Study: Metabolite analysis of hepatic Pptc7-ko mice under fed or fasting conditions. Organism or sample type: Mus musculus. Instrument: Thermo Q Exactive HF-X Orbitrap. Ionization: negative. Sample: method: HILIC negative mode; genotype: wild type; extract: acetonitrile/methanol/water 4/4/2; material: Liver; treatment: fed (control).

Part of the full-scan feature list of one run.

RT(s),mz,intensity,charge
655,460.0770,3.2e6,1
655,408.0115,1.4e6,-
655,562.0365,1.3e6,1
655,78.9579,1.1e6,-
655,601.0790,1.0e6,-
656,195.0506,4.7e6,1
656,744.1059,8.3e5,-
656,135.0291,2.4e6,1
656,165.0398,1.6e6,-
656,380.1024,1.3e6,-
656,132.9869,1.1e6,-
656,96.9686,8.8e5,-
656,479.0937,6.5e5,-
657,254.9818,4.4e6,-
657,274.1048,1.8e6,-
657,349.0441,1.0e6,-
657,480.0778,8.8e5,-
657,428.0590,5.2e6,1
657,209.0300,1.7e6,-
657,345.6388,1.5e6,-
657,715.1017,1.2e6,-
657,171.0058,1.2e6,-
657,653.1410,1.1e6,1
657,368.0380,9.2e5,-
657,344.4800,8.5e5,-
657,347.6428,8.5e5,3
657,523.9585,8.0e5,-
657,434.0714,7.2e5,-
658,258.0385,4.9e6,1
658,445.9814,4.0e6,1
658,554.1369,2.5e6,1
658,134.0463,2.2e6,-
658,78.9580,2.2e6,-
658,753.0871,2.0e6,1
658,350.0921,1.5e6,-
658,267.0545,9.1e5,-
658,88.9871,8.9e5,-
658,450.0294,6.6e5,-
658,528.0082,6.5e5,-
659,351.0980,5.4e6,1
659,520.0216,3.1e6,1
659,419.0138,2.9e6,2
659,135.0176,2.9e6,-
659,621.0385,2.7e6,1
659,597.9993,2.0e6,1
659,175.0354,1.8e6,-
659,579.9885,1.8e6,1
659,687.0511,1.5e6,1
659,342.5579,9.9e5,-
659,346.4680,9.7e5,-
659,675.9771,7.9e5,-
659,341.0912,7.3e5,-
659,336.0761,7.1e5,-
659,132.9140,3.1e6,-
659,120.9705,3.0e6,-
659,133.1116,2.0e6,-
659,343.0216,2.0e6,2
659,458.0026,1.5e6,1
659,310.0154,9.6e5,-
660,321.1304,8.1e5,-
660,331.1262,4.8e6,1
660,210.9313,3.1e6,-
660,286.9121,2.0e6,-
660,430.8359,1.7e6,1
660,236.9530,1.3e6,-
660,146.9652,1.2e6,-
660,474.8428,1.0e6,-
660,314.9299,9.9e5,-
660,396.8653,9.7e5,1
660,237.9501,9.3e5,-
660,412.8253,8.6e5,-
660,508.8133,8.5e5,-
660,328.0585,8.1e5,-
660,288.9092,7.8e5,-
660,414.8761,7.1e5,-
660,246.0807,6.5e5,-
660,315.9274,6.4e5,-
660,173.0562,6.4e5,-
661,423.0655,1.7e6,1
661,209.9338,9.0e5,-
661,313.1154,7.9e5,-
661,272.8834,4.7e6,-
661,134.8938,2.1e6,-
661,297.0650,1.7e6,-
661,314.9656,1.2e6,-
661,114.9354,9.5e5,-
661,373.1006,7.8e5,-
661,117.9278,7.3e5,-
661,264.1089,6.7e5,-
662,195.9054,4.9e6,1
662,236.9878,4.3e6,-
662,196.9028,1.6e6,-
662,192.9110,1.6e6,-
662,343.0914,1.5e6,-
662,235.9916,8.9e5,-
663,272.9219,1.9e6,-
663,271.9249,1.4e6,-
663,158.9384,1.0e6,-
663,408.8696,9.8e5,-
663,402.0827,8.6e5,-
663,444.0229,8.2e5,-
663,349.9022,7.6e5,-
663,235.9210,6.7e5,-
663,322.0447,2.1e6,-
663,152.0016,1.3e6,-
663,111.9464,1.1e6,-
663,276.9315,1.0e6,-
663,651.1177,1.0e6,-
663,280.0127,8.8e5,-
663,136.8909,7.3e5,-
663,76.9690,7.3e5,-
664,79.9564,5.9e6,-
664,129.0185,2.5e6,-
664,196.9229,1.8e6,-
664,218.9440,8.6e5,-
664,96.7250,7.0e5,-
664,234.9215,5.8e6,-
664,97.9585,5.2e6,-
664,254.9113,5.2e6,-
664,253.9143,5.1e6,1
664,330.8923,3.8e6,1
664,178.9626,3.5e6,-
664,156.9261,2.8e6,-
664,216.9092,2.2e6,-
664,430.0775,2.2e6,-
664,196.8850,1.2e6,-
664,166.0174,1.2e6,-
664,293.9453,1.1e6,-
664,294.9424,8.7e5,-
664,274.8969,7.5e5,-
665,348.9028,4.9e6,-
665,336.8987,4.6e6,1
665,311.9018,3.1e6,-
665,293.8912,2.7e6,-
665,294.8881,2.2e6,-
665,601.1298,2.0e6,1
665,312.8988,2.0e6,-
665,536.0693,1.4e6,-
665,415.0665,1.2e6,-
665,426.8800,1.1e6,-
665,335.9024,1.0e6,-
665,350.8988,8.8e5,-
665,334.8639,6.7e5,-
665,298.0699,2.5e6,-
665,85.0286,2.3e6,-
665,317.0993,2.2e6,-
665,332.1102,2.1e6,-
665,133.1115,1.7e6,-
665,214.0483,1.6e6,-
665,351.1048,1.5e6,-
665,283.0493,1.3e6,-
665,358.0367,1.1e6,-
665,273.8833,9.3e5,-
665,155.1245,8.7e5,-
665,610.1664,8.2e5,-
665,274.8805,7.9e5,-
665,339.0757,7.0e5,-
666,131.0818,3.7e6,-
666,174.0879,3.6e6,-
666,430.8358,1.3e6,-
666,91.0292,1.2e6,-
666,210.9314,2.8e6,-
666,132.9142,2.4e6,-
666,157.0135,2.4e6,-
666,142.0502,2.1e6,-
666,313.9311,2.0e6,-
666,78.9580,1.5e6,-
666,154.8761,1.2e6,-
666,286.9121,1.1e6,-
666,182.0429,9.8e5,-
666,130.9565,9.3e5,-
666,396.8652,7.9e5,-
666,209.9339,7.3e5,-
666,236.9531,7.0e5,-
666,474.8430,6.7e5,-
666,219.0509,6.7e5,-
667,303.0836,2.5e6,-
667,322.6526,2.2e6,-
667,323.4006,1.5e6,-
667,435.1193,8.3e5,-
667,171.0406,7.8e5,-
667,68.0132,7.6e5,-
667,274.1049,7.5e5,-
667,96.0082,7.2e5,-
667,295.0497,7.2e5,-
667,363.0986,6.9e5,-
668,496.9944,5.7e6,1
668,556.9610,3.2e6,1
668,574.9718,2.8e6,1
668,136.9904,1.9e6,-
668,613.1047,1.6e6,-
668,652.9495,1.4e6,1
668,141.0662,1.3e6,-
668,225.0491,1.2e6,-
668,233.0777,1.2e6,-
668,321.0052,1.2e6,-
668,211.0011,1.1e6,-
668,135.9702,9.7e5,-
668,564.0640,8.6e5,-
668,457.0507,8.0e5,-
668,630.1129,7.8e5,-
668,827.1990,7.5e5,-
668,634.9383,7.4e5,-
668,538.9507,7.1e5,-
668,345.0106,3.0e6,-
668,707.0321,2.6e6,1
668,243.0275,2.6e6,-
668,113.9357,2.1e6,-
668,500.9315,1.7e6,-
668,405.0320,1.6e6,-
668,280.0231,1.5e6,-
668,420.9959,1.2e6,-
668,504.9801,1.1e6,-
668,259.0227,9.1e5,-
668,669.0475,9.0e5,-
668,436.9731,8.4e5,-
668,557.0806,8.2e5,-
668,582.9578,7.6e5,-
668,275.0236,7.3e5,-
668,427.0014,6.5e5,-
669,588.0759,4.7e6,1
669,554.9551,2.0e6,1
669,269.0338,1.5e6,-
669,457.0034,1.0e6,-
669,377.0514,7.5e5,-
670,239.0231,3.9e6,1
670,440.9054,3.2e6,1
670,404.8845,2.2e6,1
670,518.8829,7.7e5,-
670,248.9293,3.5e6,-
670,192.9879,1.9e6,-
670,615.1547,1.6e6,-
670,244.9598,1.3e6,-
670,285.9500,1.0e6,-
670,173.9803,1.0e6,-
670,292.9367,9.7e5,-
670,322.9373,8.8e5,-
670,208.9158,8.4e5,-
670,178.8839,8.4e5,-
670,80.9623,7.1e5,-
670,334.9707,6.7e5,-
671,376.9268,5.3e6,-
671,156.9357,4.1e6,-
671,196.8944,4.0e6,-
671,170.9514,3.8e6,-
671,283.9436,3.5e6,-
671,190.9515,3.2e6,-
671,300.9552,2.8e6,-
671,284.9416,2.3e6,-
671,370.9136,1.7e6,1
671,211.9101,1.6e6,-
671,436.8937,1.5e6,-
671,378.9332,1.2e6,-
671,346.9135,1.2e6,-
671,402.8784,9.9e5,-
671,480.8559,9.2e5,-
671,242.9366,9.0e5,-
671,383.1198,8.8e5,-
671,438.8999,8.4e5,-
671,206.9728,8.4e5,-
672,360.9222,4.0e6,1
672,289.8880,1.4e6,-
672,366.8652,1.2e6,-
672,286.9631,1.1e6,-
672,142.9979,7.5e5,-
672,290.8857,7.1e5,-
672,313.0601,2.3e6,1
672,140.9604,1.7e6,-
672,492.0669,1.6e6,-
672,296.0445,9.9e5,-
672,188.0560,9.5e5,-
672,85.0285,8.3e5,-
672,307.9885,6.4e5,-
673,174.9368,5.1e6,-
673,113.0235,4.6e6,-
673,601.0098,4.5e6,1
673,386.0338,3.7e6,1
673,541.0951,3.3e6,1
673,657.0053,3.2e6,-
673,560.1409,2.9e6,1
673,116.0708,2.6e6,-
673,135.0291,2.0e6,-
673,300.5026,2.0e6,2
673,376.4935,1.9e6,2
673,386.9837,1.8e6,2
673,252.9148,1.5e6,-
673,541.5964,9.8e5,2
673,503.1624,9.3e5,-
673,340.9969,9.2e5,-
673,99.0079,9.0e5,-
673,622.9921,8.0e5,-
673,254.9912,7.3e5,-
673,233.0302,7.2e5,-
673,355.0885,7.1e5,-
673,200.9936,6.5e5,-
673,290.0884,2.8e6,1
673,235.9915,8.3e5,-
674,448.0044,5.8e6,1
674,88.9871,5.4e6,-
674,195.0506,4.0e6,-
674,370.8688,3.4e6,1
674,246.0618,3.3e6,-
674,581.9773,3.2e6,1
674,147.0292,2.6e6,-
674,165.0399,2.5e6,-
674,311.9017,2.4e6,-
674,209.0300,2.3e6,-
674,485.9891,1.9e6,-
674,241.0023,1.9e6,-
674,312.8989,1.5e6,-
674,235.0459,1.2e6,-
674,228.0512,1.0e6,-
674,337.0560,8.5e5,-
674,312.8559,8.3e5,-
674,213.0167,7.8e5,-
674,521.4980,7.1e5,-
674,342.9661,4.1e6,-
674,407.0067,2.0e6,1
674,384.9224,1.8e6,1
674,187.1082,1.7e6,-
674,502.9951,1.1e6,-
674,290.0996,1.0e6,-
674,402.9331,7.4e5,-
674,132.9863,6.6e5,-
675,205.0350,2.0e6,-
675,282.9991,1.9e6,-
675,324.9553,1.2e6,-
675,325.5196,3.1e6,-
675,166.0173,1.5e6,-
675,369.0219,1.1e6,-
675,308.9503,1.1e6,-
675,219.0508,7.2e5,-
676,519.0539,3.8e6,1
676,495.0429,1.1e6,-
676,248.7282,8.7e5,-
676,363.0337,6.9e5,-
676,220.1188,5.9e6,1
676,462.9542,5.1e6,1
676,480.9645,3.6e6,1
676,146.0815,2.8e6,-
676,305.0281,2.7e6,-
676,420.9977,2.7e6,-
676,268.9741,2.4e6,-
676,332.1120,2.1e6,-
676,540.9312,2.1e6,1
676,504.9103,1.9e6,-
676,522.9209,1.7e6,-
676,274.9806,1.5e6,-
676,260.0886,1.4e6,-
676,478.0904,1.1e6,-
676,234.0019,8.9e5,-
676,249.2359,6.4e5,-
677,253.0095,5.3e6,-
677,365.0021,4.6e6,1
677,152.9951,2.9e6,-
677,290.9403,2.6e6,-
677,538.9802,2.6e6,1
677,408.9223,1.7e6,-
677,250.9728,1.6e6,-
677,152.0016,1.2e6,-
677,486.8994,1.2e6,-
677,91.0292,1.1e6,-
677,515.0341,1.0e6,-
677,504.1261,7.7e5,-
677,213.9610,2.9e6,-
677,271.9317,1.9e6,1
677,400.9712,9.9e5,-
678,327.9607,4.9e6,-
678,328.9569,3.1e6,-
678,386.9283,2.2e6,1
678,334.9470,2.2e6,-
678,401.0257,1.9e6,-
678,261.0016,1.4e6,-
678,744.0848,1.4e6,1
678,610.1133,1.2e6,-
678,341.0043,1.1e6,-
678,460.9925,1.1e6,-
678,430.9352,9.8e5,-
678,352.9578,9.3e5,-
678,424.9706,8.3e5,-
678,412.9241,7.7e5,-
679,190.0353,5.8e6,-
679,404.9387,5.1e6,1
679,168.9902,3.3e6,-
679,246.9680,3.0e6,-
679,500.9271,2.5e6,1
679,236.9878,2.2e6,-
679,102.0552,2.1e6,-
679,410.0083,1.8e6,-
679,378.0265,1.6e6,-
679,174.9464,1.5e6,-
679,294.9936,1.1e6,-
679,272.0893,9.5e5,-
679,482.9162,9.2e5,-
679,408.0445,8.4e5,-
679,410.5271,7.7e5,-
679,382.5296,7.3e5,-
679,171.1537,6.7e5,-
679,270.9683,5.3e6,1
679,88.9871,4.6e6,-
